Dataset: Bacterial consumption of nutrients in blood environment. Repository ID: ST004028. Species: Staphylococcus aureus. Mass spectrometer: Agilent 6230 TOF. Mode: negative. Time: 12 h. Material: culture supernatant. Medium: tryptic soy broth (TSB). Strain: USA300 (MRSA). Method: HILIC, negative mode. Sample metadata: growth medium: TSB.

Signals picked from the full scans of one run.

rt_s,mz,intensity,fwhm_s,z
115,343.028,3.6e4,7,-
115,283.032,2.6e4,9,-
115,142.928,1.7e4,10,-
115,459.171,1.7e4,6,-
115,146.923,1.2e4,11,-
115,439.121,1.1e4,11,-
115,267.056,1.0e4,7,-
115,365.046,7.7e3,10,-
115,723.277,7.0e3,8,-
115,130.931,6.6e3,11,-
115,113.934,6.3e3,8,-
116,647.063,3.4e4,8,1
116,388.064,3.3e4,13,-
116,510.087,2.8e4,9,-
116,523.013,2.6e4,11,-
116,567.146,2.0e4,7,-
116,602.196,1.7e4,14,-
116,1056.962,1.5e4,10,-
116,672.148,1.5e4,11,-
116,197.893,1.1e4,11,-
116,573.153,1.0e4,6,-
116,1158.988,9.7e3,11,-
116,621.181,8.4e3,9,-
116,463.087,8.3e3,9,-
116,1066.928,7.6e3,9,-
116,681.248,6.7e3,9,-
116,543.141,6.0e3,11,-
116,429.071,5.5e3,7,-
117,456.101,4.6e4,11,1
117,671.135,4.3e4,10,-
117,565.188,2.2e4,10,-
117,114.933,2.1e4,14,-
117,517.133,2.0e4,10,1
117,381.014,2.0e4,9,-
117,455.086,1.9e4,12,-
117,497.161,1.9e4,8,-
117,364.943,1.7e4,12,-
117,454.112,1.5e4,9,-
117,889.070,1.5e4,11,-
117,683.286,1.2e4,5,-
117,135.029,9.5e3,15,-
117,1003.296,8.5e3,6,-
117,252.955,8.5e3,5,-
117,656.212,7.5e3,13,-
117,416.106,5.8e3,9,-
117,220.001,5.7e3,4,-
117,590.177,5.3e3,7,-
117,507.183,5.1e3,11,-
118,1125.340,3.5e4,9,1
118,329.011,1.5e4,9,-
118,1027.363,1.2e4,8,1
118,445.156,9.9e3,4,-
118,323.063,8.2e3,11,-
118,1037.999,6.0e3,23,-
118,735.232,5.2e3,11,-
119,395.129,1.1e4,9,-
119,891.386,1.1e4,11,1
119,184.984,1.1e4,14,-
119,669.270,9.9e3,6,-
119,251.043,8.7e3,14,-
119,557.128,5.9e3,4,-
119,605.163,5.5e3,7,-
120,215.065,4.5e4,13,-
120,187.001,3.4e4,46,-
120,747.129,2.9e4,12,1
120,282.961,2.7e4,11,-
120,987.046,2.1e4,14,1
120,527.173,2.1e4,14,1
120,212.910,1.4e4,16,-
120,294.870,8.2e3,9,-
120,624.208,8.0e3,12,-
120,380.939,8.0e3,14,-
120,431.140,6.2e3,10,-
121,1085.023,1.5e4,16,1
121,404.987,5.9e3,8,-
123,965.064,2.1e4,12,-
123,368.086,7.3e3,10,-
123,308.939,5.7e3,9,-
123,1183.003,5.7e3,12,-
124,466.063,1.1e4,11,-
125,453.137,3.1e4,12,-
125,530.979,1.8e4,15,1
125,846.893,6.2e3,13,-
126,442.086,3.3e4,17,-
126,725.240,1.1e4,16,-
126,469.101,1.1e4,17,-
126,606.974,9.7e3,12,-
126,510.008,6.7e3,8,-
126,748.916,5.7e3,12,-
127,628.956,4.0e4,12,1
127,250.971,1.7e4,15,-
127,666.234,5.6e3,14,-
128,152.995,8.3e3,13,-
129,582.183,1.7e4,21,-
129,571.129,1.3e4,20,-
129,566.220,1.1e4,11,1
129,632.790,8.9e3,32,-
129,726.933,6.9e3,11,-
130,586.853,2.1e4,27,-
130,454.138,6.5e3,7,-
132,608.835,2.4e4,30,-
132,483.147,1.5e4,23,-
132,568.168,6.9e3,23,-
133,565.131,2.0e4,12,1
134,768.018,2.1e4,12,-
134,648.061,9.4e3,14,-
134,865.996,5.8e3,12,-
135,467.154,2.9e4,13,1
135,392.903,2.8e4,33,-
135,452.047,1.7e4,19,-
135,513.158,1.6e4,16,-
135,195.949,1.6e4,41,-
135,670.041,1.3e4,12,-
135,985.957,5.8e3,13,-
136,908.150,2.7e4,9,1
136,810.172,1.7e4,11,1
136,788.193,1.5e4,10,1
136,1006.127,1.4e4,10,1
136,354.124,6.7e3,13,-
137,421.005,1.8e4,21,-
137,1126.084,8.3e3,12,1
137,596.193,6.6e3,17,1
137,1028.102,5.1e3,9,-
138,624.191,1.4e4,18,-
138,612.801,9.7e3,33,-
138,398.095,9.5e3,20,-
138,391.904,7.0e3,33,-
139,496.073,9.8e3,13,-
139,655.252,7.9e3,8,-
140,621.157,3.0e4,13,-
140,62.965,9.7e3,36,-
140,839.092,8.2e3,13,1
141,523.179,2.5e4,16,1
141,907.059,1.5e4,11,-
141,689.125,1.4e4,8,-
141,513.822,8.5e3,36,-
141,741.116,7.9e3,12,1
141,395.190,7.6e3,12,-
141,1124.995,7.4e3,12,-
142,809.082,4.2e4,11,1
142,711.105,2.4e4,10,1
142,608.194,1.2e4,14,1
142,1027.016,1.2e4,12,-
142,1015.378,9.2e3,12,-
142,537.098,7.4e3,11,-
143,514.829,1.3e4,34,-
143,929.040,8.3e3,12,-
144,733.147,1.4e4,17,1
144,635.170,1.2e4,21,1
144,651.097,7.0e3,35,-
145,496.863,5.8e3,32,-
145,851.211,5.6e3,20,-
145,730.785,5.1e3,20,-
146,819.424,4.5e4,14,1
146,754.238,3.6e4,22,1
146,1135.337,1.4e4,13,1
146,672.177,5.3e3,21,1
147,971.169,1.9e4,19,1
147,656.254,5.4e3,13,-
148,384.080,1.8e4,26,-
148,482.058,1.5e4,25,-
148,1037.363,7.3e3,12,1
149,649.259,3.4e4,13,1
149,747.236,2.8e4,13,1
149,453.137,1.9e4,12,1
149,826.771,1.5e4,32,-
149,583.199,1.3e4,17,-
149,965.171,1.0e4,12,-
149,543.135,9.0e3,20,-
149,318.886,8.7e3,40,-
149,584.193,6.7e3,20,-
149,1069.146,6.0e3,20,-
149,1091.125,5.7e3,16,-
150,873.192,1.6e4,19,1
150,551.118,1.2e4,11,-
150,468.043,6.7e3,25,-
150,766.791,5.3e3,23,-
151,159.964,3.2e4,52,-
151,668.815,1.7e4,18,-
151,510.160,1.6e4,19,-
151,512.071,1.2e4,17,-
151,867.194,1.1e4,12,1
151,414.872,1.1e4,28,-
151,717.803,1.1e4,26,-
151,652.221,9.0e3,18,1
151,656.243,5.1e3,13,-
152,98.973,1.2e4,66,-
152,619.827,1.1e4,17,-
153,655.967,1.7e4,15,-
153,334.880,1.6e4,32,-
153,143.977,1.1e4,58,-
153,226.862,9.1e3,25,-
154,224.865,4.3e4,23,-
154,335.960,2.9e4,19,1
154,1115.949,2.1e4,29,1
154,536.008,1.9e4,18,-
154,777.784,8.9e3,15,-
154,238.918,6.7e3,18,-
155,314.904,4.2e4,53,-
155,1017.971,3.2e4,35,1
155,414.091,3.1e4,18,1
155,352.889,1.6e4,30,-
155,848.752,1.6e4,18,-
155,432.856,1.1e4,43,-
155,775.926,7.0e3,14,-
155,873.903,6.6e3,15,-
155,235.946,5.7e3,18,-
155,429.033,5.1e3,11,-
156,557.990,1.3e4,16,-
156,370.064,9.2e3,14,-
156,946.729,7.6e3,19,-
157,409.144,3.8e4,20,1
157,364.943,2.9e4,31,-
157,437.175,1.8e4,19,-
157,469.099,1.5e4,13,-
157,294.870,1.3e4,16,-
157,679.805,9.3e3,13,-
157,1037.993,6.0e3,16,-
157,250.974,5.6e3,17,-
158,423.160,3.5e4,20,-
158,638.207,2.8e4,14,1
158,1158.987,2.0e4,34,-
158,395.126,1.5e4,21,-
158,254.912,1.5e4,26,-
158,701.048,1.0e4,18,-
158,581.092,8.8e3,19,-
158,291.047,8.7e3,14,-
158,365.048,8.2e3,12,-
158,1071.419,6.1e3,22,-
159,532.840,3.8e4,32,-
159,266.967,3.2e4,24,-
159,268.988,1.6e4,20,-
159,242.076,1.3e4,17,-
159,380.085,9.5e3,15,-
159,301.058,9.4e3,28,-
159,1057.936,9.2e3,5,-
159,540.168,8.1e3,20,-
159,326.989,7.9e3,22,-
159,363.120,6.8e3,11,-
159,372.080,6.6e3,12,-
159,540.223,6.0e3,11,-
159,516.227,5.8e3,14,-
159,198.896,5.6e3,24,-
160,685.244,2.3e4,13,1
160,750.775,1.8e4,26,-
160,168.986,1.3e4,37,-
160,272.923,1.1e4,21,-
160,239.074,1.1e4,14,-
160,553.119,9.5e3,28,-
160,478.064,7.1e3,13,-
160,603.074,6.0e3,19,-
160,113.933,5.6e3,6,-
160,222.969,5.3e3,18,-
160,808.356,5.2e3,14,-
161,277.033,1.7e4,21,-
161,887.919,1.6e4,16,1
161,231.045,1.2e4,10,-
161,564.207,7.7e3,12,-
161,1007.880,7.7e3,18,-
161,504.055,7.2e3,31,-
161,985.898,6.6e3,15,-
161,138.973,5.8e3,32,-
161,435.033,5.4e3,13,-
162,229.046,3.1e4,11,-
162,550.024,2.5e4,14,-
162,568.200,1.5e4,17,-
162,197.894,1.4e4,23,-
162,311.166,1.0e4,88,-
162,362.026,8.4e3,34,-
162,278.042,7.5e3,10,-
162,1067.930,6.8e3,71,-
163,400.075,3.4e4,17,1
163,1056.966,3.0e4,33,1
163,789.941,2.0e4,15,1
163,130.928,1.1e4,46,-
163,498.055,8.7e3,10,-
163,1159.992,6.5e3,46,-
163,417.071,5.5e3,6,-
163,665.164,5.2e3,14,-
164,572.006,4.3e4,16,-
164,115.920,4.2e4,85,-
164,114.933,2.4e4,48,-
164,146.922,2.1e4,86,-
164,941.314,8.3e3,17,-
164,524.162,7.8e3,12,-
164,1009.159,7.8e3,15,1
164,553.129,7.7e3,11,-
164,174.946,6.6e3,37,-
164,499.130,6.5e3,14,-
164,529.130,5.6e3,9,-
165,612.158,1.5e4,20,1
165,1057.888,1.3e4,5,-
165,171.009,8.3e3,50,-
165,337.053,8.3e3,17,-
165,1129.120,8.2e3,14,1
166,1055.891,3.0e4,56,-
166,1053.873,1.2e4,33,-
166,376.054,8.9e3,18,-
166,522.092,8.1e3,16,-
166,909.901,7.1e3,17,-
166,113.934,6.5e3,28,-
166,791.228,6.5e3,16,-
167,142.928,2.9e4,84,-
167,133.923,2.3e4,70,-
167,911.185,2.2e4,14,1
167,813.210,2.1e4,14,1
167,523.089,1.2e4,13,-
167,454.049,1.2e4,8,-
167,1031.143,1.1e4,14,1
167,625.224,9.8e3,17,-
167,453.995,9.2e3,10,-
167,498.061,8.2e3,7,-
167,933.168,8.0e3,13,-
167,573.010,7.2e3,18,-
167,1151.102,5.7e3,13,-
167,225.059,5.7e3,14,-
167,272.994,5.1e3,22,-
168,595.272,4.2e4,13,1
168,474.030,1.7e4,17,-
168,513.194,1.6e4,13,-
168,514.184,7.1e3,9,-
168,611.176,6.9e3,7,-
168,811.925,5.5e3,16,-
169,426.103,1.6e4,16,-
169,691.964,1.3e4,17,-
169,455.111,1.2e4,26,-
169,495.090,1.1e4,16,-
169,715.232,9.0e3,14,1
170,370.042,3.6e4,12,1
170,271.989,2.8e4,41,-
170,166.970,2.2e4,36,-
170,424.112,2.1e4,18,-
170,395.060,1.9e4,19,-
170,426.159,1.1e4,20,-
170,231.931,1.1e4,110,-
170,338.075,1.0e4,13,-
170,568.263,9.1e3,15,-
170,524.170,8.6e3,13,-
170,173.008,7.6e3,73,-
170,326.133,6.9e3,10,-
170,428.115,6.8e3,9,-
170,421.018,6.4e3,30,-
170,111.008,5.5e3,28,-
170,610.144,5.5e3,14,-
170,429.113,5.4e3,11,-
170,479.121,5.2e3,16,-
170,396.080,5.2e3,7,-
171,652.799,1.9e4,27,-
171,554.182,1.3e4,20,-
171,154.966,1.1e4,65,-
171,582.283,9.5e3,18,-
171,593.988,7.8e3,18,-
171,319.087,7.6e3,11,-
171,362.110,7.2e3,12,-
171,504.151,7.2e3,29,-
171,617.247,5.5e3,13,-
172,192.022,4.0e4,51,-
172,294.066,3.2e4,15,-
172,406.075,2.8e4,27,-
172,385.135,2.6e4,16,1
172,485.123,1.7e4,23,-
172,388.067,9.9e3,40,-
172,395.119,9.6e3,5,-
172,514.174,6.5e3,10,-
172,496.013,5.6e3,17,-
173,434.863,2.3e4,43,-
173,336.886,1.6e4,56,-
173,124.998,1.4e4,76,-
173,193.025,1.2e4,54,-
173,312.060,1.2e4,12,-
173,252.907,9.2e3,63,-
173,515.138,8.3e3,13,-
173,295.064,7.7e3,15,-
173,314.054,7.1e3,35,-
173,165.025,6.8e3,18,-
173,367.099,6.1e3,13,-
173,492.184,5.5e3,27,-
173,1103.104,5.2e3,15,-
173,252.055,5.2e3,9,-
173,324.082,5.2e3,6,-
174,250.059,1.3e4,11,-
175,246.064,2.9e4,11,-
175,709.243,1.8e4,14,1
175,554.822,1.7e4,32,-
175,885.169,1.7e4,15,1
175,469.099,1.5e4,19,-
175,1057.901,1.4e4,41,-
175,308.086,1.3e4,11,-
175,674.781,9.8e3,21,-
175,576.804,8.5e3,43,-
175,772.758,8.1e3,18,-
175,462.171,6.1e3,22,-
176,238.987,4.5e4,106,-
176,765.211,3.1e4,15,1
176,611.266,3.1e4,15,1
176,787.193,2.1e4,15,1
176,216.927,2.0e4,59,-
176,456.845,1.2e4,37,-
176,907.149,1.0e4,14,-
176,248.057,9.6e3,8,-
